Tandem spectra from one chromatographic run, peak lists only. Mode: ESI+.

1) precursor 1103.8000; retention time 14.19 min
441.3040(84) / 545.4789(92) / 749.9982(80) / 782.8751(100) / 889.6227(72) / 968.6581(76)

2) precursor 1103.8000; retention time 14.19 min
74.0966(11) / 116.1038(12) / 708.2880(26) / 736.1519(11) / 765.1752(11) / 814.0399(12) / 845.0706(12) / 890.6584(15) / 891.6052(14) / 1018.9252(12) / 1041.9518(25) / 1083.2290(13) / 1103.8094(100)

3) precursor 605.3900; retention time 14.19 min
123.1143(7) / 141.0747(9) / 153.0568(9) / 210.1558(7) / 357.2343(7) / 437.2361(8) / 517.2836(7) / 595.5247(9) / 605.3969(100)

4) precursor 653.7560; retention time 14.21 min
107.9611(5) / 115.1159(7) / 262.2674(5) / 295.0760(6) / 309.2161(5) / 345.3526(5) / 408.1982(7) / 562.3893(5) / 600.4973(5) / 608.2981(6) / 608.3947(9) / 618.5850(11) / 636.6043(5) / 640.9219(6) / 653.7655(100)

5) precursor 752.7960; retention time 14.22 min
206.1306(26) / 213.0751(22) / 230.1477(19) / 283.2636(26) / 311.3438(94) / 361.1229(19) / 421.6664(27) / 438.9706(19) / 460.2708(26) / 476.4396(21) / 483.3591(20) / 488.3069(26) / 498.0777(26) / 710.5474(24) / 724.1241(19) / 752.7855(100)

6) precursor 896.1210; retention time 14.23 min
158.9882(3) / 455.3441(3) / 487.3795(4) / 607.1530(4) / 725.4856(4) / 746.9777(4) / 772.8714(4) / 853.5350(5) / 856.9465(3) / 878.6356(3) / 896.1178(100)

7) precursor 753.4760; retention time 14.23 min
207.0255(6) / 217.2004(4) / 251.1735(4) / 429.2870(10) / 451.4436(4) / 475.7795(4) / 499.3208(4) / 500.2018(5) / 509.8015(4) / 571.7438(4) / 695.9144(9) / 707.9698(4) / 734.0501(5) / 753.4808(100)

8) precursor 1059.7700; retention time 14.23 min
113.0829(3) / 251.0125(4) / 322.1906(5) / 399.3947(4) / 702.4585(5) / 712.7819(7) / 878.4236(4) / 950.4457(4) / 978.9427(6) / 990.4667(3) / 1059.7593(100)

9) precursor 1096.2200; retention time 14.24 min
367.1431(32) / 484.2860(51) / 588.1138(39) / 704.2081(54) / 715.7672(33) / 745.1595(37) / 774.6121(100) / 955.6454(39) / 968.1933(40) / 1036.6923(35) / 1056.0640(58) / 1075.0809(32)

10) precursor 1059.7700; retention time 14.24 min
397.3285(4) / 574.5332(4) / 664.4606(4) / 673.5676(5) / 740.0200(4) / 744.6937(5) / 844.5443(4) / 845.0809(3) / 893.4429(3) / 920.3467(4) / 937.9485(8) / 973.5228(7) / 1059.7583(100)

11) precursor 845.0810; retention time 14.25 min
215.1416(1) / 449.3015(1) / 497.3127(1) / 641.9498(1) / 673.1128(1) / 741.4820(1) / 763.9365(1) / 778.7784(1) / 782.4910(1) / 820.4291(1) / 845.0829(100)

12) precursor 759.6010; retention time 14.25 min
328.7478(6) / 376.3258(9) / 430.0877(10) / 431.0987(7) / 513.2233(7) / 527.4489(7) / 604.4966(7) / 617.4785(22) / 629.4755(8) / 668.3671(6) / 741.5280(7) / 746.2731(8) / 759.6096(100)

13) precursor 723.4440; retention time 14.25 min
162.0935(5) / 228.8135(15) / 259.1202(9) / 301.2169(7) / 306.2599(8) / 363.0875(6) / 458.2616(6) / 488.8196(8) / 682.4548(6) / 682.4863(5) / 723.4536(100)

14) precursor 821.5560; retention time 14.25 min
59.0516(18) / 118.0890(4) / 219.2133(4) / 279.2259(4) / 289.2229(4) / 315.1384(7) / 323.2971(5) / 323.3294(6) / 344.1763(6) / 547.8597(8) / 584.3653(14) / 625.4742(9) / 699.0914(4) / 707.1119(4) / 757.5590(4) / 816.9626(5) / 821.5576(100)

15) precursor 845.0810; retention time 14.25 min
117.0936(1) / 231.1773(1) / 369.1053(1) / 369.1255(1) / 453.4027(1) / 496.3163(1) / 524.8478(1) / 629.3162(1) / 709.4189(1) / 783.4969(1) / 816.8330(1) / 845.0824(100)

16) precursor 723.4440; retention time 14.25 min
239.0277(88) / 305.2510(62) / 403.2516(100) / 497.8079(59) / 626.5162(53) / 638.9069(62) / 664.4359(56) / 683.4293(56) / 706.7000(53)

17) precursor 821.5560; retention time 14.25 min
116.0811(10) / 201.8618(5) / 314.2832(5) / 527.3530(7) / 530.2474(6) / 742.9860(5) / 744.7995(10) / 777.4637(11) / 821.5659(100)

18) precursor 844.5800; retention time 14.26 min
117.0853(1) / 295.1109(1) / 403.2804(1) / 465.3577(2) / 525.8427(1) / 556.3443(1) / 563.3735(1) / 661.4222(1) / 680.4713(1) / 697.1730(1) / 704.4711(1) / 735.9136(1) / 749.6447(1) / 751.3915(1) / 759.6202(1) / 772.2624(1) / 786.5592(1) / 799.5814(1) / 809.7267(1) / 828.9276(1) / 829.0718(1) / 844.5803(100)

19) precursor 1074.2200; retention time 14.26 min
313.1562(45) / 331.2231(45) / 371.1169(86) / 598.3315(86) / 718.7755(100) / 722.5322(48) / 747.0079(60) / 750.0489(43) / 755.8195(57) / 975.5637(71) / 1001.0853(43) / 1017.6599(52) / 1055.8691(57)

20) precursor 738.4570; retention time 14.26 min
101.0988(7) / 105.0715(7) / 200.1346(8) / 448.4028(8) / 667.4224(14) / 690.7997(6) / 707.6869(10) / 738.4553(100)

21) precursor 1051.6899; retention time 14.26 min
507.3020(63) / 631.0918(42) / 730.5048(48) / 792.1594(42) / 861.6765(100) / 870.8521(56) / 875.2026(38) / 1018.6513(40) / 1024.5125(38)

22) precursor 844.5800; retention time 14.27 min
175.1339(1) / 321.2750(1) / 330.7173(1) / 499.9624(1) / 556.3691(1) / 577.0380(1) / 673.7949(1) / 677.3500(1) / 684.0203(1) / 688.4212(1) / 699.4919(1) / 830.4341(1) / 844.5833(100)

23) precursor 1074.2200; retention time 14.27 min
372.1111(33) / 445.1335(52) / 517.1768(28) / 520.1962(23) / 678.1324(30) / 729.4679(42) / 732.2108(37) / 936.9827(23) / 944.8428(100) / 995.6495(42) / 1031.1687(25) / 1040.1711(23) / 1054.5096(25)

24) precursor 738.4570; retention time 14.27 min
341.1879(9) / 371.1670(21) / 383.2237(14) / 417.2494(20) / 617.3334(30) / 621.3915(13) / 645.5454(9) / 657.9544(21) / 679.4604(10) / 699.4811(9) / 709.1248(26) / 710.4108(9) / 738.4547(100)

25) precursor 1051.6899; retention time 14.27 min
576.1426(57) / 591.3654(65) / 625.9803(76) / 669.4376(73) / 709.4523(65) / 817.2090(49) / 821.5797(70) / 846.9988(51) / 888.3466(68) / 900.5137(59) / 1008.6472(65) / 1011.0257(100) / 1037.4741(57)

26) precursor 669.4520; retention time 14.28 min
117.0897(48) / 186.1248(32) / 197.1145(44) / 213.1517(40) / 233.1739(32) / 250.9023(31) / 272.1840(44) / 282.0558(29) / 355.2767(42) / 374.4638(45) / 380.9180(53) / 456.9914(31) / 471.9182(100) / 481.2582(32) / 545.3816(29) / 556.3956(42) / 622.4326(29) / 633.5114(39) / 652.5521(56) / 656.8690(39)

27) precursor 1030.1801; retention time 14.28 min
476.4431(4) / 698.1088(5) / 726.2580(3) / 758.3676(4) / 828.6658(3) / 947.9531(4) / 948.9487(5) / 971.5326(6) / 1030.1759(100)

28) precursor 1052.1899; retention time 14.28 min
662.1592(2) / 678.5112(2) / 739.1619(4) / 1018.5091(2) / 1052.1750(100)

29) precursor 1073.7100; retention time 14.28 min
230.1274(98) / 355.0766(76) / 390.9875(49) / 445.1168(59) / 653.4257(44) / 668.7901(44) / 674.2350(51) / 684.6491(46) / 845.0662(54) / 914.7346(51) / 931.4766(51) / 986.1578(49) / 1030.6649(61) / 1031.1841(100) / 1033.9338(44)

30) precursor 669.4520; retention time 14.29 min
207.1586(3) / 221.0884(4) / 231.1647(11) / 239.0584(5) / 251.1311(4) / 284.2533(5) / 291.1855(16) / 309.2725(3) / 313.1870(4) / 318.2043(4) / 321.1617(6) / 331.2061(3) / 355.0864(5) / 429.0793(3) / 437.7755(3) / 445.2822(4) / 460.1474(3) / 471.0945(3) / 483.3333(3) / 623.5222(3) / 669.4527(100)

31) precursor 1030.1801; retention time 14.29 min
235.1163(7) / 473.1863(5) / 518.8975(10) / 650.4202(5) / 668.3985(5) / 709.4503(12) / 721.9947(6) / 844.7343(7) / 895.4293(7) / 949.1251(5) / 966.5767(7) / 1020.0016(10) / 1022.3317(7) / 1030.1923(100)

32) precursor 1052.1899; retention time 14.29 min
133.0918(31) / 710.7969(68) / 729.5677(82) / 804.4626(31) / 860.0991(100) / 968.6855(28) / 1011.9490(32) / 1033.9950(28) / 1038.3287(35)

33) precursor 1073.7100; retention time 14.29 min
355.0789(36) / 385.1722(47) / 446.1295(31) / 519.1351(34) / 527.9040(40) / 560.4980(38) / 601.8574(36) / 618.3494(100) / 633.4269(48) / 668.4391(33) / 827.6393(36) / 869.9745(36) / 952.1219(33) / 964.6288(57) / 970.9680(41) / 989.6595(31) / 1060.1561(34)

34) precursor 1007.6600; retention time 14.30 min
178.1103(4) / 264.1291(11) / 490.5274(12) / 561.3588(5) / 685.6171(6) / 723.8008(4) / 755.5047(6) / 780.8562(4) / 849.4556(4) / 857.7508(5) / 873.6113(5) / 979.6821(4) / 984.6090(5) / 992.1807(5) / 998.7278(4) / 1007.6482(100)

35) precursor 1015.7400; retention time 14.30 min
499.9032(100) / 560.4846(45) / 742.6615(62) / 755.3439(60) / 783.4409(48) / 871.2155(92) / 964.1061(52)

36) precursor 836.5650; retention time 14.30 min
186.1281(3) / 221.0817(3) / 222.0890(4) / 325.1830(8) / 333.3158(5) / 369.3825(5) / 381.2238(3) / 526.3263(4) / 579.1332(4) / 583.1179(3) / 596.3989(4) / 609.5319(5) / 649.2301(3) / 704.3064(4) / 796.8611(3) / 809.8506(3) / 836.5720(100)

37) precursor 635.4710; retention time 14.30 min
166.9108(43) / 175.1158(38) / 226.2482(40) / 263.2386(68) / 269.2505(85) / 351.2213(45) / 353.2305(47) / 371.2406(45) / 462.7854(51) / 468.1226(38) / 504.8892(87) / 519.3797(40) / 527.5201(55) / 578.2654(43) / 590.3879(51) / 600.9724(53) / 608.3163(38) / 608.3716(89) / 624.1645(100)

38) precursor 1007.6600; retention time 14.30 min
338.1775(3) / 554.4162(4) / 589.4904(3) / 711.4342(3) / 724.4324(3) / 732.1402(3) / 782.5146(7) / 870.8518(3) / 965.6304(3) / 1003.4272(3) / 1007.6451(100)

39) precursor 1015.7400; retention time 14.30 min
370.0129(4) / 461.1690(3) / 680.1014(3) / 714.4263(3) / 751.8448(5) / 801.7833(3) / 810.4791(6) / 985.6296(2) / 1015.7303(100)

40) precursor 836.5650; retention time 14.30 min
221.0899(4) / 233.1712(6) / 537.4219(3) / 554.4495(12) / 708.4492(5) / 793.9294(5) / 794.0999(4) / 803.4516(5) / 815.7980(5) / 836.5663(100)

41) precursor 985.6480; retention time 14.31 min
291.2187(5) / 309.2857(3) / 329.1631(7) / 338.2063(3) / 419.2273(3) / 503.3123(3) / 669.9608(3) / 892.2689(3) / 913.7048(3) / 944.0797(4) / 964.0083(3) / 964.7568(4) / 985.6342(100)

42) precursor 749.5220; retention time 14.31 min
263.1270(7) / 493.3199(5) / 559.8279(4) / 612.9045(4) / 618.7075(5) / 642.9264(4) / 657.3556(4) / 662.5172(4) / 663.4412(4) / 679.7661(5) / 715.4858(4) / 749.5152(100)

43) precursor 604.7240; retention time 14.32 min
219.1011(15) / 221.1323(14) / 247.2453(16) / 322.2279(19) / 349.2290(12) / 379.2754(14) / 604.7318(100)

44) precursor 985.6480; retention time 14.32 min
175.1329(36) / 363.8732(55) / 379.3281(67) / 386.7579(36) / 571.4109(100) / 650.2021(50) / 728.2986(34) / 738.6727(31) / 816.3417(33) / 841.6144(31) / 849.1893(31) / 901.4946(36) / 943.1161(76)

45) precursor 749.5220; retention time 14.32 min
85.1004(6) / 237.1531(8) / 331.2211(6) / 366.2247(6) / 381.2418(9) / 475.2682(10) / 597.3369(6) / 704.5523(8) / 749.5247(100)

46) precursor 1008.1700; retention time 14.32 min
115.0809(5) / 131.0701(3) / 133.0836(3) / 181.0541(6) / 310.2772(3) / 411.2717(5) / 485.1690(3) / 543.4942(3) / 567.2273(4) / 642.9590(3) / 664.6976(3) / 679.7500(4) / 795.0134(3) / 845.6031(4) / 875.7008(3) / 915.5905(3) / 986.1212(5) / 1008.1698(100)

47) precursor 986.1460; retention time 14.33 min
332.1893(3) / 388.2463(3) / 509.5249(2) / 562.3692(3) / 691.5312(2) / 700.3525(3) / 729.4494(3) / 732.8545(3) / 765.7101(3) / 832.6086(5) / 881.6165(4) / 929.9916(3) / 941.3157(3) / 946.9423(3) / 963.8657(3) / 975.4778(7) / 977.6650(3) / 986.1391(100)

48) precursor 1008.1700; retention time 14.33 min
225.1812(74) / 413.2991(43) / 485.3806(45) / 523.3570(45) / 643.9290(53) / 668.9241(87) / 760.0649(51) / 843.8674(100) / 925.7222(55) / 990.7283(38)

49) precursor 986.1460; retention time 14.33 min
117.0404(74) / 233.1817(66) / 590.0455(54) / 660.5193(51) / 665.9722(100) / 671.6284(100) / 675.4275(51) / 690.7645(57) / 795.5577(94) / 850.6049(57) / 873.5325(51) / 904.9772(51) / 943.0997(94)

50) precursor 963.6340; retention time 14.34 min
469.2137(7) / 708.0211(4) / 708.7759(4) / 719.1448(3) / 793.9357(3) / 819.4485(3) / 826.4409(2) / 847.6438(2) / 871.7241(3) / 914.1519(3) / 944.8752(2) / 948.3271(2) / 963.6232(100)

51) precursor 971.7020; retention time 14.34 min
275.0240(4) / 311.1938(7) / 656.6548(6) / 660.1047(9) / 665.0800(5) / 676.8106(6) / 816.0336(5) / 847.8568(6) / 890.9572(6) / 915.4310(10) / 971.6877(100)

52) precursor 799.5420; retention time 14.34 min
159.1110(10) / 281.0487(5) / 358.1118(5) / 373.1934(12) / 571.9614(8) / 608.5571(6) / 646.0521(6) / 662.7506(5) / 749.0314(6) / 764.5223(9) / 771.5115(6) / 778.1260(8) / 799.5315(100)

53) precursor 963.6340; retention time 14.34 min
133.0773(51) / 270.7093(51) / 310.2868(51) / 409.2034(51) / 548.2785(100) / 650.0933(51) / 662.5681(51) / 708.2438(54) / 834.1761(51) / 882.8130(51) / 914.5654(77)

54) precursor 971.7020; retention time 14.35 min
528.2605(5) / 532.4020(5) / 695.0552(6) / 714.0944(5) / 769.4945(13) / 930.0985(7) / 930.9151(5) / 939.1331(6) / 968.4493(9) / 971.7076(100)

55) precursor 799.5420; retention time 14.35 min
153.1307(7) / 205.1424(5) / 215.1437(7) / 247.1176(6) / 387.2101(9) / 468.2941(8) / 543.2773(16) / 613.4051(6) / 639.8590(10) / 715.4371(6) / 746.4948(7) / 799.5493(100)

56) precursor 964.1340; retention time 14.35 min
139.0767(5) / 186.1156(3) / 278.7065(3) / 287.0077(3) / 312.2745(2) / 417.0295(2) / 590.1779(3) / 661.5256(2) / 662.4241(2) / 726.9641(2) / 919.8002(2) / 964.1206(100)

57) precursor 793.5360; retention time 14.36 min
189.0967(15) / 284.1788(9) / 433.2477(10) / 451.3022(29) / 495.4168(11) / 535.8539(10) / 536.3392(19) / 601.8834(12) / 605.4081(11) / 623.3926(9) / 631.1647(11) / 680.0952(13) / 712.9720(10) / 771.5077(15) / 793.5366(100)

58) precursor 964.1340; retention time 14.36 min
175.1328(4) / 231.1730(2) / 310.2807(2) / 617.1461(2) / 622.5671(2) / 838.6710(2) / 907.3599(3) / 941.1294(3) / 964.1225(100)

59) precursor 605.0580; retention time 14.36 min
73.0288(13) / 123.1203(19) / 228.2076(13) / 386.1612(11) / 454.2706(12) / 481.3938(15) / 533.3677(12) / 602.8167(15) / 605.0645(100)

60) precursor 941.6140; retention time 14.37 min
78.9498(5) / 160.1017(6) / 337.3513(12) / 371.2307(13) / 412.2787(5) / 595.6929(5) / 706.5510(7) / 721.8167(5) / 941.6049(100)

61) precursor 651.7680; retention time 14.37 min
74.0944(44) / 209.0281(29) / 309.2826(40) / 321.1966(39) / 341.0197(29) / 342.7385(47) / 368.2958(29) / 385.2557(30) / 438.2921(30) / 504.8190(46) / 505.3441(34) / 511.3627(46) / 530.1388(84) / 552.3360(34) / 567.7076(30) / 571.2536(30) / 599.5985(40) / 607.3796(30) / 624.9714(100) / 625.3928(46) / 634.7301(64) / 638.4250(36)

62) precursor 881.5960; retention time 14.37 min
124.0870(6) / 175.1345(7) / 238.1979(6) / 283.2728(10) / 291.2178(7) / 355.1033(6) / 407.3099(6) / 456.3814(7) / 566.3725(6) / 673.9745(8) / 679.4649(6) / 685.9501(6) / 799.7276(6) / 836.7839(18) / 852.8780(6) / 864.6794(7) / 866.2111(7) / 866.8155(7) / 881.5999(100)

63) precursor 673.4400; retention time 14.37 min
184.1425(15) / 191.1246(10) / 293.2146(8) / 412.3215(18) / 505.3383(8) / 521.7085(15) / 563.0714(9) / 590.5103(39) / 590.9647(8) / 605.1816(9) / 673.4418(100)

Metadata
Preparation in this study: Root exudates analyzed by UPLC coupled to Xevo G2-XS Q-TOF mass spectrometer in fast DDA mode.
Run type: pooled QC
Title: CoverCrop RootExudates LCMS/MS DDA
